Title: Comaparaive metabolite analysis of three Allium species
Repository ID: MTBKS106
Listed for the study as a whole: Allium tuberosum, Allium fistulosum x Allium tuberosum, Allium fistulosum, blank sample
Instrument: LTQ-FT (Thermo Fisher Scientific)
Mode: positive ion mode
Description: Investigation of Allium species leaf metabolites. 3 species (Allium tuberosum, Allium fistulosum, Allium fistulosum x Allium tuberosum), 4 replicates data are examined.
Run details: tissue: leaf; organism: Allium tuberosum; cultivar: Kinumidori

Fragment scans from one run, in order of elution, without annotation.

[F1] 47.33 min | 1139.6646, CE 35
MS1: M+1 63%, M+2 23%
MZ=1010.583 | height=42
MZ=1053.729 | height=31
MZ=1081.583 | height=999
MZ=1082.586 | height=58
MZ=1121.657 | height=389

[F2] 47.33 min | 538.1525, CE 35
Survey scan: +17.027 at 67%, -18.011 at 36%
MZ=275.813 | height=136
MZ=282.772 | height=197
MZ=341.278 | height=154
MZ=365.198 | height=579
MZ=493.146 | height=176
MZ=497.530 | height=173
MZ=501.067 | height=170
MZ=510.403 | height=156
MZ=519.345 | height=907
MZ=520.435 | height=999
MZ=521.402 | height=184
MZ=522.243 | height=323
MZ=523.232 | height=324
MZ=531.486 | height=151

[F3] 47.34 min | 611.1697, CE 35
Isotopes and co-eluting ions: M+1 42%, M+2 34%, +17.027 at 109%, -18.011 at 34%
MZ=195.020 | height=133
MZ=196.122 | height=73
MZ=366.237 | height=113
MZ=368.235 | height=75
MZ=369.229 | height=104
MZ=397.366 | height=454
MZ=398.287 | height=908
MZ=399.278 | height=129
MZ=437.200 | height=134
MZ=448.230 | height=369
MZ=449.223 | height=999
MZ=450.366 | height=140
MZ=578.191 | height=325
MZ=579.234 | height=70

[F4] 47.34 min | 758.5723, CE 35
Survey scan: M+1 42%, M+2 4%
MZ=303.162 | height=152
MZ=328.008 | height=175
MZ=478.461 | height=134
MZ=479.249 | height=256
MZ=488.950 | height=241
MZ=496.418 | height=968
MZ=502.491 | height=999
MZ=585.608 | height=151
MZ=614.448 | height=162
MZ=617.667 | height=168
MZ=715.438 | height=154
MZ=722.458 | height=253
MZ=726.308 | height=156
MZ=739.970 | height=359

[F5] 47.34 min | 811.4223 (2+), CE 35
MZ=666.053 | height=114
MZ=680.072 | height=481
MZ=681.006 | height=105
MZ=722.388 | height=82
MZ=723.091 | height=86
MZ=736.607 | height=999
MZ=737.538 | height=145
MZ=788.083 | height=174
MZ=789.102 | height=57
MZ=793.630 | height=88
MZ=1065.556 | height=62
MZ=1164.581 | height=183
MZ=1165.549 | height=88
MZ=1221.568 | height=76

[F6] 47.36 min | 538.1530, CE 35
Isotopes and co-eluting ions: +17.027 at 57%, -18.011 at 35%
MZ=294.201 | height=82
MZ=365.265 | height=114
MZ=376.910 | height=87
MZ=395.267 | height=78
MZ=464.304 | height=80
MZ=481.197 | height=121
MZ=494.876 | height=309
MZ=509.241 | height=141
MZ=510.417 | height=298
MZ=519.116 | height=617
MZ=520.511 | height=999
MZ=521.428 | height=242
MZ=522.417 | height=164
MZ=529.034 | height=305

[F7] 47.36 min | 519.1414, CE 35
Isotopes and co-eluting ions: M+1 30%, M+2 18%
MZ=281.099 | height=999
MZ=415.042 | height=53
MZ=502.912 | height=557

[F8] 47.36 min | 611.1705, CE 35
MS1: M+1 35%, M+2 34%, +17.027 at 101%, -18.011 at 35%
MZ=195.090 | height=142
MZ=196.193 | height=72
MZ=236.152 | height=74
MZ=366.200 | height=95
MZ=368.258 | height=87
MZ=369.169 | height=86
MZ=397.355 | height=491
MZ=398.261 | height=874
MZ=399.276 | height=126
MZ=437.215 | height=103
MZ=448.186 | height=395
MZ=449.247 | height=999
MZ=450.350 | height=141
MZ=578.282 | height=352

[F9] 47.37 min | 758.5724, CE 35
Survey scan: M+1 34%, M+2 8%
MZ=478.263 | height=341
MZ=478.874 | height=180
MZ=496.106 | height=648
MZ=502.378 | height=999
MZ=520.420 | height=228
MZ=522.625 | height=150
MZ=532.396 | height=188
MZ=573.181 | height=144
MZ=596.640 | height=305
MZ=617.419 | height=216
MZ=648.599 | height=158
MZ=704.500 | height=158
MZ=735.418 | height=148
MZ=740.633 | height=299

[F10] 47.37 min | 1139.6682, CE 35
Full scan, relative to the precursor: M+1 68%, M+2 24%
MZ=1010.491 | height=40
MZ=1081.597 | height=999
MZ=1082.675 | height=68
MZ=1121.605 | height=394

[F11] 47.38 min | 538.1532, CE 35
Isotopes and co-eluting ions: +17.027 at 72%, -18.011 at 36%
MZ=226.187 | height=307
MZ=326.226 | height=602
MZ=365.276 | height=898
MZ=366.254 | height=295
MZ=388.166 | height=288
MZ=425.329 | height=317
MZ=457.984 | height=408
MZ=491.938 | height=364
MZ=506.349 | height=566
MZ=510.223 | height=311
MZ=514.966 | height=510
MZ=519.427 | height=941
MZ=520.623 | height=999
MZ=521.372 | height=619

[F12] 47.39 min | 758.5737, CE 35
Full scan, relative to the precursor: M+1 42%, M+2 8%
MZ=420.184 | height=281
MZ=478.576 | height=648
MZ=488.809 | height=470
MZ=496.476 | height=999
MZ=502.355 | height=775
MZ=505.210 | height=291
MZ=548.262 | height=889
MZ=575.370 | height=724
MZ=586.174 | height=428
MZ=676.472 | height=252
MZ=709.662 | height=286
MZ=726.276 | height=501
MZ=740.079 | height=279
MZ=743.615 | height=323

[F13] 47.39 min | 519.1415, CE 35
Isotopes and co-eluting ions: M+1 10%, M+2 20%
MZ=281.049 | height=999
MZ=415.095 | height=56
MZ=502.894 | height=537

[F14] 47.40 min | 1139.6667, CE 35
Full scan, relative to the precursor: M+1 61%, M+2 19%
MZ=1010.557 | height=42
MZ=1081.625 | height=999
MZ=1082.697 | height=76
MZ=1111.639 | height=33
MZ=1121.640 | height=411
MZ=1122.595 | height=31

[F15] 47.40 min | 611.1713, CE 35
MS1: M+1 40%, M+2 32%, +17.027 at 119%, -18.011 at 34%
MZ=195.043 | height=144
MZ=196.061 | height=70
MZ=366.190 | height=128
MZ=369.259 | height=68
MZ=397.239 | height=409
MZ=398.222 | height=999
MZ=399.271 | height=140
MZ=436.220 | height=74
MZ=437.209 | height=120
MZ=448.219 | height=386
MZ=449.242 | height=957
MZ=450.184 | height=171
MZ=578.295 | height=327
MZ=579.331 | height=85

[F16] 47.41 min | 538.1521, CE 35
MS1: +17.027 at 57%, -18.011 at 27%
MZ=326.183 | height=242
MZ=348.124 | height=378
MZ=355.095 | height=337
MZ=437.383 | height=245
MZ=469.819 | height=248
MZ=471.948 | height=219
MZ=506.034 | height=264
MZ=510.568 | height=312
MZ=514.658 | height=259
MZ=517.324 | height=187
MZ=519.336 | height=654
MZ=520.322 | height=999
MZ=521.167 | height=654
MZ=529.474 | height=385

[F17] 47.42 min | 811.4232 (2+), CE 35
MZ=665.837 | height=120
MZ=666.503 | height=147
MZ=680.056 | height=778
MZ=681.008 | height=149
MZ=722.647 | height=215
MZ=736.345 | height=999
MZ=737.065 | height=863
MZ=788.119 | height=257
MZ=788.967 | height=90
MZ=793.138 | height=133
MZ=1065.552 | height=129
MZ=1164.597 | height=276
MZ=1165.579 | height=134
MZ=1221.557 | height=108

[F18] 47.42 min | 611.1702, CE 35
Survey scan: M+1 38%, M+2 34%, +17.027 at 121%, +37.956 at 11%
MZ=195.043 | height=143
MZ=236.177 | height=74
MZ=366.277 | height=114
MZ=369.227 | height=82
MZ=397.244 | height=427
MZ=398.274 | height=959
MZ=399.354 | height=123
MZ=436.181 | height=58
MZ=437.140 | height=130
MZ=448.179 | height=369
MZ=449.161 | height=999
MZ=450.334 | height=147
MZ=578.203 | height=321
MZ=579.313 | height=65

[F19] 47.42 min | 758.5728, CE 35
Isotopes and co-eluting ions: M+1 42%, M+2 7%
MZ=295.917 | height=229
MZ=387.280 | height=205
MZ=388.242 | height=431
MZ=476.709 | height=236
MZ=478.496 | height=262
MZ=481.130 | height=408
MZ=486.188 | height=138
MZ=488.767 | height=234
MZ=496.348 | height=999
MZ=520.509 | height=200
MZ=548.863 | height=559
MZ=575.782 | height=391
MZ=614.961 | height=206
MZ=740.678 | height=492

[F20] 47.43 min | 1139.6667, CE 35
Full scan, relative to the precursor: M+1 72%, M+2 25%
MZ=1010.523 | height=44
MZ=1053.590 | height=31
MZ=1081.628 | height=999
MZ=1082.708 | height=67
MZ=1121.613 | height=396

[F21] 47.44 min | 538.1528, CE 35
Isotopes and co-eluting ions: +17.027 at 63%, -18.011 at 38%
MZ=290.249 | height=221
MZ=347.899 | height=190
MZ=363.439 | height=242
MZ=365.420 | height=257
MZ=398.219 | height=192
MZ=444.350 | height=226
MZ=466.358 | height=175
MZ=477.019 | height=233
MZ=506.379 | height=225
MZ=508.174 | height=175
MZ=509.286 | height=295
MZ=519.354 | height=999
MZ=520.453 | height=732
MZ=521.302 | height=947

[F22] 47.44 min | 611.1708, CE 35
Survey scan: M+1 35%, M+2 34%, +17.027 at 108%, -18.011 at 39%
MZ=195.154 | height=154
MZ=365.283 | height=64
MZ=366.235 | height=135
MZ=369.194 | height=85
MZ=397.358 | height=517
MZ=398.292 | height=980
MZ=399.262 | height=157
MZ=436.224 | height=64
MZ=437.135 | height=115
MZ=448.199 | height=438
MZ=449.213 | height=999
MZ=450.253 | height=173
MZ=578.209 | height=339
MZ=579.210 | height=78

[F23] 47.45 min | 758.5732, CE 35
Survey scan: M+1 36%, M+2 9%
MZ=381.378 | height=168
MZ=401.056 | height=138
MZ=478.364 | height=663
MZ=496.398 | height=605
MZ=500.032 | height=159
MZ=502.405 | height=999
MZ=511.525 | height=181
MZ=520.177 | height=394
MZ=618.710 | height=228
MZ=652.961 | height=140
MZ=705.227 | height=147
MZ=710.667 | height=526
MZ=711.591 | height=214
MZ=739.729 | height=368

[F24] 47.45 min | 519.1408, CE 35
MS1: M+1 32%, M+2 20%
MZ=281.085 | height=999
MZ=298.741 | height=76
MZ=415.096 | height=55
MZ=487.265 | height=70
MZ=502.889 | height=544
MZ=504.109 | height=40

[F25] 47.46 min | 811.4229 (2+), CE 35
MZ=665.839 | height=72
MZ=666.551 | height=69
MZ=679.857 | height=253
MZ=680.457 | height=208
MZ=681.162 | height=99
MZ=722.678 | height=132
MZ=736.628 | height=999
MZ=737.549 | height=190
MZ=788.151 | height=189
MZ=793.284 | height=78
MZ=794.018 | height=65
MZ=1065.518 | height=69
MZ=1164.609 | height=142
MZ=1165.597 | height=112

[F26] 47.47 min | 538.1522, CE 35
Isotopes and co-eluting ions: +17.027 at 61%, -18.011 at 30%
MZ=195.004 | height=166
MZ=276.214 | height=133
MZ=295.679 | height=194
MZ=318.241 | height=133
MZ=353.874 | height=150
MZ=365.185 | height=138
MZ=383.437 | height=120
MZ=479.404 | height=188
MZ=505.671 | height=182
MZ=510.349 | height=232
MZ=519.431 | height=731
MZ=520.410 | height=999
MZ=521.192 | height=706
MZ=523.136 | height=475

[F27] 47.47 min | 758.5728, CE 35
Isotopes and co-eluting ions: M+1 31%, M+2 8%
MZ=349.312 | height=288
MZ=378.370 | height=422
MZ=478.414 | height=468
MZ=481.500 | height=429
MZ=490.453 | height=301
MZ=496.292 | height=708
MZ=497.811 | height=372
MZ=502.451 | height=999
MZ=575.436 | height=501
MZ=635.316 | height=266
MZ=699.313 | height=466
MZ=730.829 | height=351
MZ=733.495 | height=355
MZ=738.221 | height=388

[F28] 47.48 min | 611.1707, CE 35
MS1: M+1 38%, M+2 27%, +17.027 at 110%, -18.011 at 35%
MZ=195.104 | height=143
MZ=236.110 | height=74
MZ=365.192 | height=68
MZ=366.278 | height=124
MZ=368.159 | height=71
MZ=369.189 | height=96
MZ=397.210 | height=468
MZ=398.236 | height=999
MZ=399.197 | height=163
MZ=437.178 | height=120
MZ=448.249 | height=433
MZ=449.234 | height=949
MZ=450.227 | height=190
MZ=578.294 | height=348

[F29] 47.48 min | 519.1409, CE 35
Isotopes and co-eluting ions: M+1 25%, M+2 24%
MZ=221.046 | height=34
MZ=281.028 | height=999
MZ=298.723 | height=75
MZ=415.056 | height=56
MZ=487.103 | height=54
MZ=502.858 | height=595

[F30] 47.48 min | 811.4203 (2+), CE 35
MZ=666.126 | height=133
MZ=679.819 | height=309
MZ=680.515 | height=335
MZ=722.636 | height=155
MZ=736.588 | height=999
MZ=737.462 | height=199
MZ=787.864 | height=102
MZ=788.591 | height=106
MZ=793.214 | height=76
MZ=801.745 | height=55
MZ=1065.476 | height=83
MZ=1164.556 | height=184
MZ=1165.542 | height=118
MZ=1221.558 | height=72
